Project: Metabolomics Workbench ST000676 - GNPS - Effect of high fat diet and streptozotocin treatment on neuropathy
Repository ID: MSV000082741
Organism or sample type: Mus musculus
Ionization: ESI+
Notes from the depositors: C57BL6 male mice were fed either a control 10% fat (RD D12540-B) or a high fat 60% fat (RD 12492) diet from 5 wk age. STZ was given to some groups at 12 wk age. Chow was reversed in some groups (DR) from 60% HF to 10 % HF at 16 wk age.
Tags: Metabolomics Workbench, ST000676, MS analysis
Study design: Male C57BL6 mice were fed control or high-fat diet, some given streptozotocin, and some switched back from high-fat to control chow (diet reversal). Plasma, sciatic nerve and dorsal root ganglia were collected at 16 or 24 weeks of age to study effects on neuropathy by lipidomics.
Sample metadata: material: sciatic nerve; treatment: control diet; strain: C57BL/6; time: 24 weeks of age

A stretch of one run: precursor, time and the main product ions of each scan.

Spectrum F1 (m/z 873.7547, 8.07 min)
Large (> 50 %) | 815.700
Medium (10–50 %) | 688.630 184.074
Small (≤ 10 %) | 687.629

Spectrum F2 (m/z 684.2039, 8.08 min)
Large (> 50 %) | 684.201
Medium (10–50 %) | 429.088 341.018
Small (≤ 10 %) | 355.071 221.084 281.051 400.987 207.034 267.000 147.064 295.109 489.062 223.065

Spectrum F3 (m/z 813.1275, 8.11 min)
Large (> 50 %) | 650.643 632.633
Medium (10–50 %) | 651.646 184.073
Small (≤ 10 %) | 633.636 794.676 284.294 614.622 266.283 302.305

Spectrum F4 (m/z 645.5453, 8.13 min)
Large (> 50 %) | 645.542
Medium (10–50 %) | 341.305 287.236
Small (≤ 10 %) | 627.530 269.224 264.265 361.272 265.273 615.627 627.626 203.180 278.284 189.160 282.274

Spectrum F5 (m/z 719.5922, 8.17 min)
Large (> 50 %) | 719.587
Medium (10–50 %) | 578.526 604.524
Small (≤ 10 %) | 59.062 184.072 604.549 621.494 702.527 185.074 717.249 577.524 342.310 604.573 59.087

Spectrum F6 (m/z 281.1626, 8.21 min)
Large (> 50 %) | 151.027 150.027 149.023
Medium (10–50 %) | 281.166 207.092
Small (≤ 10 %) | 206.089 122.032 121.028 205.085 123.033

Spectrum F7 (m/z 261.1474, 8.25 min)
Large (> 50 %) | 98.976 99.976 139.999 160.034
Medium (10–50 %) | 158.991 159.030 226.145 220.095 135.082 160.001 141.004
Small (≤ 10 %) | 244.121

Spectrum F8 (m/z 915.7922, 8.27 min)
Large (> 50 %) | 915.785
Medium (10–50 %) | 810.681
Small (≤ 10 %) | 732.588 795.693 828.693 856.581 648.634 857.678 630.622 813.707 794.680 88.113 812.683 264.270

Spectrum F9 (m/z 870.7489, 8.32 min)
Large (> 50 %) | 870.739
Medium (10–50 %) | 794.685 632.633
Small (≤ 10 %) | 812.695 184.072 614.616 59.063 264.268 650.642 867.961 185.075 685.610

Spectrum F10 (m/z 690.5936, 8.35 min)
Large (> 50 %) | 673.573 655.568
Medium (10–50 %) | 341.306 389.312 575.509 313.271 417.334
Small (≤ 10 %) | 343.300 339.287 655.594 315.266 367.321 297.273 217.190

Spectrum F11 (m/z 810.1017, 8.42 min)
Large (> 50 %) | 792.667 520.441 419.353 669.610 630.619
Medium (10–50 %) | 392.297 421.368 548.479 519.431 774.674 791.657 264.267 390.275 521.447

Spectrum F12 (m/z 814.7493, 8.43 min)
Large (> 50 %) | 796.691
Medium (10–50 %) | 634.641 652.656 633.636 616.630 264.268 265.272
Small (≤ 10 %) | 184.073 632.631 615.626 266.275 795.690 651.643 614.620

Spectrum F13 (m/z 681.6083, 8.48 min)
Large (> 50 %) | 576.507 410.335 409.331
Medium (10–50 %) | 382.303 381.299 548.474 575.502 664.457
Small (≤ 10 %) | 408.318 384.320 383.315 407.315 664.560 436.350

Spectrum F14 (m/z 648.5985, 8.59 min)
Large (> 50 %) | 630.620
Medium (10–50 %) | 631.574 262.253 613.555
Small (≤ 10 %) | 264.268 612.601 363.284 280.261 265.273 269.228 287.232 282.275 287.245 612.633

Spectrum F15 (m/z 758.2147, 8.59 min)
Large (> 50 %) | 758.221
Medium (10–50 %) | 281.053
Small (≤ 10 %) | 184.073 341.013 503.095 429.081 184.084 740.581 221.084 326.967 503.125 341.034 429.102 415.017

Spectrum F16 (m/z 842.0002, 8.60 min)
Large (> 50 %) | 184.073
Medium (10–50 %) | 679.678 661.666
Small (≤ 10 %) | 782.630 839.694 838.681 678.675 823.714 660.664 816.700 658.646 658.586 839.039 782.562

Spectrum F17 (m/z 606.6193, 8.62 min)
Large (> 50 %) | 606.615
Medium (10–50 %) | 588.602 266.285
Small (≤ 10 %) | 340.354 284.290 588.655

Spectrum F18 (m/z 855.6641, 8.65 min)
Large (> 50 %) | 844.678
Medium (10–50 %) | 714.644 184.072 807.587
Small (≤ 10 %) | 683.597 845.677 661.615 713.640

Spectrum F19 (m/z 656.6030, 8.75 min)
Large (> 50 %) | 383.315 523.470
Medium (10–50 %) | 411.345 551.502
Small (≤ 10 %) | 239.237 439.377

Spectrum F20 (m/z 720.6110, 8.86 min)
Large (> 50 %) | 720.602
Medium (10–50 %) | 605.547 549.491
Small (≤ 10 %) | 601.514 423.348 421.329 283.283 310.310 340.290 282.278 313.269 184.072 341.292 547.475

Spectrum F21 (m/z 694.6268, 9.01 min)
Large (> 50 %) | 579.531 659.598 694.630
Medium (10–50 %) | 395.353 339.290 397.363
Small (≤ 10 %) | 676.657 337.271 677.609 423.388 647.474 311.256 341.310 253.247

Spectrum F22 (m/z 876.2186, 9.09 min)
Large (> 50 %) | 184.073
Medium (10–50 %) | 185.076 186.076 690.646
Small (≤ 10 %) | 872.708 873.709 876.205 124.999

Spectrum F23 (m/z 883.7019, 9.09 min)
Large (> 50 %) | 872.708
Medium (10–50 %) | 883.695 835.615
Small (≤ 10 %) | 184.072 711.625 873.709

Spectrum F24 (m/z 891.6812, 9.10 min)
Large (> 50 %) | 891.684
Medium (10–50 %) | 856.740
Small (≤ 10 %) | 576.506 874.758 602.521 574.492 504.345 590.454 575.503 573.486 601.518 707.500 689.645 872.715

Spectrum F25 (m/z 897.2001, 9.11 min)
Large (> 50 %) | 837.623 713.627 895.692 872.713
Medium (10–50 %) | 894.688 184.073 873.709 897.207 712.626 691.645 838.636 146.980 835.616
Small (≤ 10 %) | 711.614

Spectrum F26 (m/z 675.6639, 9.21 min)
Large (> 50 %) | 640.627
Medium (10–50 %) | 360.352 675.664
Small (≤ 10 %) | 658.637

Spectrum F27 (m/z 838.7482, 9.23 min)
Large (> 50 %) | 549.486 577.520 551.507 547.471 565.478
Medium (10–50 %) | 821.715 779.612 564.473 567.491 521.459 566.481 803.720 778.591 655.627

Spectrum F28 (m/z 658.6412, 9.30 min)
Large (> 50 %) | 640.628
Medium (10–50 %) | 658.644 360.351

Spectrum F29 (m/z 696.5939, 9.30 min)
Large (> 50 %) | 661.612 397.368
Medium (10–50 %) | 339.289
Small (≤ 10 %) | 679.625

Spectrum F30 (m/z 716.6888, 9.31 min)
Large (> 50 %) | 716.685
Medium (10–50 %) | 601.510 59.064 339.292
Small (≤ 10 %) | 378.278 699.521 575.524 575.502 714.389 606.547 575.513 356.970 265.251

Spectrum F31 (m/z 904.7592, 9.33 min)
Large (> 50 %) | 904.769
Medium (10–50 %) | 869.756 575.501 605.470 846.685
Small (≤ 10 %) | 631.489 587.502 633.509 603.532 607.490 601.518 589.517 887.758 615.535

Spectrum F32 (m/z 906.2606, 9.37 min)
Large (> 50 %) | 906.251
Medium (10–50 %) | 870.770
Small (≤ 10 %) | 576.509 355.070 429.090 870.804 632.493 870.735 634.516 847.686 59.063 341.022 765.684 633.483

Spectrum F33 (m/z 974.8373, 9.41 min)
Large (> 50 %) | 974.833
Medium (10–50 %) | 873.716
Small (≤ 10 %) | 887.731 872.706 184.072 264.268 530.525 886.731 892.678 548.543 874.719 971.745 532.547

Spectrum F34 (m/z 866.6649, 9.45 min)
Large (> 50 %) | 866.662 577.520 575.504
Medium (10–50 %) | 549.487 849.754 831.744 593.505 551.500 807.584 592.501
Small (≤ 10 %) | 683.595 579.530 578.523 567.487

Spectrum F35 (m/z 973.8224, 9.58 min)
Large (> 50 %) | 886.722 872.710
Small (≤ 10 %) | 184.072 873.712 914.680

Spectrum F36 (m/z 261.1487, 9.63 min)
Large (> 50 %) | 98.977
Medium (10–50 %) | 160.038 141.005 242.980 142.039 159.033 140.004
Small (≤ 10 %) | 99.977

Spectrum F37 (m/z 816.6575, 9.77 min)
Large (> 50 %) | 545.456 547.471 575.503 521.456
Medium (10–50 %) | 573.487 799.681 543.440 571.472 549.487 519.440 517.424 601.516 577.516 184.073

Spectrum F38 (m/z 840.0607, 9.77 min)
Large (> 50 %) | 495.438
Medium (10–50 %) | 580.522 780.632 656.624 184.071 823.715 579.519 545.454 595.466 595.484 552.496 821.716 623.493 88.111

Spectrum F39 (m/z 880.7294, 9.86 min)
Large (> 50 %) | 880.737
Medium (10–50 %) | 535.475 798.670
Small (≤ 10 %) | 561.485 621.484 863.722 559.474 609.490 573.492 311.250 607.527 575.501 533.458 547.463

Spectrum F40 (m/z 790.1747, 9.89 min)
Large (> 50 %) | 184.073 605.550
Medium (10–50 %) | 604.538 547.464 185.076
Small (≤ 10 %) | 519.462 186.083 519.441 125.004 787.116 519.424 547.481 517.430 628.591

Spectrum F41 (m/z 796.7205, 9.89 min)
Large (> 50 %) | 796.714
Medium (10–50 %) | 523.460 524.465 522.454
Small (≤ 10 %) | 551.491 550.482 525.466 521.449 552.499 549.478 553.503 497.443 520.455 498.453

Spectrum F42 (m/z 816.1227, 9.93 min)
Large (> 50 %) | 184.073
Small (≤ 10 %) | 797.697 185.076 125.000 551.510 545.463

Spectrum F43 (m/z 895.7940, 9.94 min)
Large (> 50 %) | 574.491 573.488 878.732
Medium (10–50 %) | 624.507 598.491 623.504 576.506 597.485
Small (≤ 10 %) | 575.502 548.475 311.258 287.237 600.505 596.472

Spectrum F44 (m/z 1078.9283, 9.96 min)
Large (> 50 %) | 1060.909 1078.936
Medium (10–50 %) | 634.616 651.642 616.602 652.646
Small (≤ 10 %) | 650.643 633.639 632.629 264.268

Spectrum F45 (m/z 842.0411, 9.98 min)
Large (> 50 %) | 184.072
Medium (10–50 %) | 547.471 573.486 571.476 423.437 521.453 523.472 569.465 575.521 545.458
Small (≤ 10 %) | 603.535 495.455 519.436 587.477

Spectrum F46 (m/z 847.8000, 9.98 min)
Large (> 50 %) | 575.494 576.498 574.489 830.722 550.484 549.479
Medium (10–50 %) | 548.474 573.481 551.494 547.467 552.498 602.516 601.508 572.475

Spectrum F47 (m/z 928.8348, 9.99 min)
Large (> 50 %) | 928.826
Medium (10–50 %) | 102.128
Small (≤ 10 %) | 184.072 870.697 855.733 74.096

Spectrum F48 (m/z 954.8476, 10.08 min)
Large (> 50 %) | 102.128
Medium (10–50 %) | 925.719 184.072 937.680 820.727 894.670 185.077 881.749
Small (≤ 10 %) | 925.788 573.506 102.088 549.487

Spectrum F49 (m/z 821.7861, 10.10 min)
Large (> 50 %) | 550.488 549.484 548.473 547.469 576.505
Medium (10–50 %) | 522.458 521.454 575.502 804.715 578.520 577.518
Small (≤ 10 %) | 524.476 552.031 819.122

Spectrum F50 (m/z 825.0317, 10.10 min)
Large (> 50 %) | 551.491 552.496 550.484 553.500
Medium (10–50 %) | 549.481 524.464 578.513 548.473 579.516 523.463 577.505 525.468
Small (≤ 10 %) | 807.726 522.460

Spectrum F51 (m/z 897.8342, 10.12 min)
Large (> 50 %) | 576.507 880.746 575.504 598.492 626.523
Medium (10–50 %) | 600.507 602.523 597.488 624.507 599.502 625.520 550.492 601.519 574.491

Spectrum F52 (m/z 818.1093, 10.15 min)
Large (> 50 %) | 184.072 547.469
Medium (10–50 %) | 731.558 185.074 575.497 521.447 573.488
Small (≤ 10 %) | 633.583 760.581 730.573 519.441 186.073 801.664 633.606

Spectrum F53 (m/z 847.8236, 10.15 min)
Large (> 50 %) | 576.503 575.499 548.472 574.488 547.469 550.488
Medium (10–50 %) | 573.485 830.729 549.484 602.521 601.517 604.536
Small (≤ 10 %) | 845.054 812.720

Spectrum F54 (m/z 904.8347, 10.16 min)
Large (> 50 %) | 904.823
Medium (10–50 %) | 102.129
Small (≤ 10 %) | 577.513 74.098 576.510 831.728 549.482 574.495 548.475 901.851 184.073 88.113 575.498 886.855

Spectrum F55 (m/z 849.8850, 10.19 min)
Large (> 50 %) | 576.500 577.509 578.512 575.495 551.493 550.487
Medium (10–50 %) | 552.496 549.480 574.491 832.736 548.475 603.525 604.527
Small (≤ 10 %) | 573.486

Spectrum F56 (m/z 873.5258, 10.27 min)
Large (> 50 %) | 600.507 576.506 574.491 856.747 575.503 599.503 573.487 578.522 602.522 577.519
Medium (10–50 %) | 601.519 838.736 550.492
Small (≤ 10 %) | 261.222

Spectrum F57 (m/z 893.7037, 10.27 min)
Large (> 50 %) | 893.702
Medium (10–50 %) | 88.113
Small (≤ 10 %) | 89.115 877.721 858.694 578.512 550.487 549.490 890.956 576.511 551.494 577.525 828.663

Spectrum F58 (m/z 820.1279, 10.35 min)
Large (> 50 %) | 549.479 547.464
Medium (10–50 %) | 547.480 521.464 548.465 575.503
Small (≤ 10 %) | 523.465 548.496 577.506 575.470 575.516 523.482 521.430 184.070

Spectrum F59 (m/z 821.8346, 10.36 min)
Large (> 50 %) | 549.486 550.487
Medium (10–50 %) | 548.481 551.502 547.471 577.521 523.476 576.501 522.461
Small (≤ 10 %) | 521.463 578.533 575.492 548.747 524.494

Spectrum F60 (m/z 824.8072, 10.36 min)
Large (> 50 %) | 551.494 550.490
Medium (10–50 %) | 553.509 552.506 549.487 579.526 578.521 525.477 524.475
Small (≤ 10 %) | 523.472 577.517 807.732

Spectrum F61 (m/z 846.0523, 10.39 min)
Large (> 50 %) | 184.073
Medium (10–50 %) | 575.499 574.495 573.477 661.616 549.483 547.471 548.476 828.718
Small (≤ 10 %) | 573.514 185.075 661.573 237.220 546.448

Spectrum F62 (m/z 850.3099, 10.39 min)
Large (> 50 %) | 576.505 578.520 550.490
Medium (10–50 %) | 575.502 577.512 549.486 552.505 551.497 579.524
Small (≤ 10 %) | 604.536 553.509 832.744 833.747 603.533

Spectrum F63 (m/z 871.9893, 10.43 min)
Large (> 50 %) | 184.073
Medium (10–50 %) | 573.482 575.500 574.485
Small (≤ 10 %) | 599.503 601.511 550.490 854.741 600.518 185.077 686.620 600.496 687.622 576.509

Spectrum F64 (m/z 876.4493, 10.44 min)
Large (> 50 %) | 576.506 602.521 577.511 578.521 575.502 603.526
Medium (10–50 %) | 579.524 601.518 604.537 605.541 859.766 858.761
Small (≤ 10 %) | 574.492 263.237

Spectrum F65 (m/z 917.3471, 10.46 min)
Large (> 50 %) | 917.342 612.883 613.890
Medium (10–50 %) | 611.877
Small (≤ 10 %) | 614.893

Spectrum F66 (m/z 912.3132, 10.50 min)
Large (> 50 %) | 912.314
Medium (10–50 %) | 591.532 608.858 609.866 607.852 610.871
Small (≤ 10 %) | 895.774 611.876 613.516 625.517 612.880 603.530 589.522 287.235

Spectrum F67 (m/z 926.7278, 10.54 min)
Large (> 50 %) | 627.533 603.533 909.788 577.517 653.549
Medium (10–50 %) | 629.550 601.518 339.288 891.781 575.503 599.502
Small (≤ 10 %) | 625.519 315.268 605.548

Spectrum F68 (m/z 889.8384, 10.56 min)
Large (> 50 %) | 590.522 589.516
Medium (10–50 %) | 592.533 604.535 576.505 616.536 602.520 591.532 603.533 618.554 872.772 575.501 601.516 615.537

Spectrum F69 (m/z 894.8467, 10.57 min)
Large (> 50 %) | 894.840
Medium (10–50 %) | 88.113
Small (≤ 10 %) | 578.518 577.512 552.502 711.623 835.620 834.750 834.783 551.498 184.074 579.539 59.063 603.534

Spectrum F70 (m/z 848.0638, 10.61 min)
Large (> 50 %) | 576.506 575.500
Medium (10–50 %) | 549.484 548.476 577.518 574.489 547.469 550.490 573.487 662.607
Small (≤ 10 %) | 184.073 760.580 602.520 830.728

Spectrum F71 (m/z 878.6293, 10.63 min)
Large (> 50 %) | 578.520 579.523 604.536 605.539 577.516
Medium (10–50 %) | 603.534 576.506 861.781
Small (≤ 10 %) | 607.555 606.552 580.536 581.538 575.501 875.998

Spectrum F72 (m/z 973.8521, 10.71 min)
Large (> 50 %) | 88.113
Medium (10–50 %) | 872.709
Small (≤ 10 %) | 89.116 603.533 907.769 886.725 604.536

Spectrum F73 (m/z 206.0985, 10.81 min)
Large (> 50 %) | 150.025 149.021
Medium (10–50 %) | 164.951 170.967 119.027 105.960 171.096 171.969 129.966 149.037 128.959
Small (≤ 10 %) | 164.974 66.043 62.929

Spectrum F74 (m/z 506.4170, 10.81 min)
Large (> 50 %) | 116.143
Medium (10–50 %) | 365.306
Small (≤ 10 %) | 88.113 265.114

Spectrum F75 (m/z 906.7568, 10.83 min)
Large (> 50 %) | 606.552 607.555 605.543 604.537
Medium (10–50 %) | 633.572 578.522 632.569 579.525 603.534 577.517 889.815 631.565
Small (≤ 10 %) | 635.587 903.942

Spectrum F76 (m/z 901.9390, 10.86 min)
Large (> 50 %) | 602.523 601.518
Medium (10–50 %) | 604.539 603.534 184.073 884.786
Small (≤ 10 %) | 577.522 578.523 605.549 579.533 630.553 600.503

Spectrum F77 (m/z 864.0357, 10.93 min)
Large (> 50 %) | 564.541 590.557
Medium (10–50 %) | 563.538 589.552 846.794 578.520 592.571 604.536
Small (≤ 10 %) | 577.518 591.570 603.537 576.503 618.593 562.529

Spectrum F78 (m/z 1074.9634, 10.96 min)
Large (> 50 %) | 1074.958
Medium (10–50 %) | 801.696 549.487
Small (≤ 10 %) | 547.469 577.516 551.504 1027.832 575.504 545.455 803.713 997.802 1057.958 1057.919 523.470

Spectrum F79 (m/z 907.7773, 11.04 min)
Large (> 50 %) | 606.553 608.569 634.585 578.522 605.551 607.566
Medium (10–50 %) | 633.582 577.518 580.538
Small (≤ 10 %) | 579.533 636.600 890.826 904.944 552.505

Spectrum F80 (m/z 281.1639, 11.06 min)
Large (> 50 %) | 151.028 150.026 149.023
Medium (10–50 %) | 281.165 207.091
Small (≤ 10 %) | 206.088 122.032 205.082 123.036 121.027

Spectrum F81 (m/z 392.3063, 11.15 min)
Large (> 50 %) | 149.023
Medium (10–50 %) | 150.026 167.033
Small (≤ 10 %) | 280.164 168.037 279.160 71.086 262.153 113.133 57.072

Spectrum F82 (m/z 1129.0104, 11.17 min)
Large (> 50 %) | 1129.011
Medium (10–50 %) | 855.743 575.502 829.731
Small (≤ 10 %) | 577.516 601.514 573.487 857.756 1111.984 603.536 831.748 549.489 599.505 547.470

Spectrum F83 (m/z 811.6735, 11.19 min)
Large (> 50 %) | 811.662
Medium (10–50 %) | 793.666 184.071
Small (≤ 10 %) | 752.531 631.624 628.529 626.523 752.580 628.571 808.987 538.479 794.533 613.603 713.636

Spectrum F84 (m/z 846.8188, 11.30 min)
Large (> 50 %) | 575.503
Medium (10–50 %) | 547.470 573.486 549.486 661.610
Small (≤ 10 %) | 829.728 601.518 788.617 184.073 549.559 575.576 547.539

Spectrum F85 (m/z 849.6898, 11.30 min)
Large (> 50 %) | 576.505 578.521 550.490
Medium (10–50 %) | 575.501 549.486 577.517 552.504
Small (≤ 10 %) | 551.500 604.537 832.744 603.534 847.058

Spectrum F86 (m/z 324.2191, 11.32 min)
Large (> 50 %) | 149.022 279.159 205.085
Medium (10–50 %) | 289.184 223.105
Small (≤ 10 %) | 86.098 246.083 263.881 193.145 113.058

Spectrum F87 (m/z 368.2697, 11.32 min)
Large (> 50 %) | 88.112 368.267
Medium (10–50 %) | 89.116
Small (≤ 10 %) | 199.966 90.117 323.317 351.299 102.092 351.234 149.023

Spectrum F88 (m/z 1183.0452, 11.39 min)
Large (> 50 %) | 1183.061
Medium (10–50 %) | 883.772 603.535 601.517
Small (≤ 10 %) | 1166.034 885.792 909.794 575.502 629.550 631.563 865.760 881.754 577.522 855.731

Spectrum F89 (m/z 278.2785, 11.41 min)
Large (> 50 %) | 149.022
Medium (10–50 %) | 158.012 205.086 98.976
Small (≤ 10 %) | 121.027 218.069

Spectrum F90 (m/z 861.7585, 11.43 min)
Large (> 50 %) | 861.765
Medium (10–50 %) | 562.564 590.594 561.558 589.590 676.628 564.576
Small (≤ 10 %) | 588.578 563.574 534.539 562.493 576.508 844.813 760.587

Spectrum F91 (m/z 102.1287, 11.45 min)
Large (> 50 %) | 102.127 60.047
Medium (10–50 %) | 60.083 58.068
Small (≤ 10 %) | 74.097 57.071 72.082
